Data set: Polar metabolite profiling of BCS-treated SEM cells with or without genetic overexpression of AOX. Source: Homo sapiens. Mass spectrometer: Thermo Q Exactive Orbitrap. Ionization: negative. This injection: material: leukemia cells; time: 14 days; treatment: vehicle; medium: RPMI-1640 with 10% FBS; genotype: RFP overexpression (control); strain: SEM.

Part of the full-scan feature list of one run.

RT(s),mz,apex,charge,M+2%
1085,877.712,1.9e6,1,-
1087,506.831,1.5e7,-,-
1087,162.960,6.2e7,-,-
1087,718.763,8.0e6,-,-
1087,738.759,4.0e6,1,-
1087,897.708,1.9e6,-,-
1091,166.957,1.1e7,-,-
1091,100.985,1.1e7,-,-
1091,145.983,2.1e6,-,-
1091,184.968,2.0e6,-,-
1096,91.022,1.9e6,-,-
1106,91.022,2.1e6,-,-
1107,350.870,2.1e6,1,6
1107,416.842,1.9e6,1,-
1108,310.877,3.1e6,-,-
1109,244.906,4.5e6,-,-
1111,204.913,5.8e6,-,-
1111,178.934,1.9e6,1,8
1113,260.879,2.2e6,1,15
1114,138.941,3.3e6,-,-
1117,220.887,4.8e6,1,15
1121,116.959,5.9e6,-,-
1121,72.970,1.8e6,-,-
1121,160.949,1.8e6,1,1
1123,236.861,3.3e6,1,22
1126,91.022,2.1e6,-,-
1131,91.022,1.9e6,-,-
1142,91.022,2.1e6,-,-
1173,91.022,1.8e6,-,-
1184,122.967,3.3e6,-,-
1184,162.960,2.2e6,-,-
1184,228.932,2.1e6,-,-
1184,100.985,2.0e6,-,-
1184,188.939,1.9e6,-,-
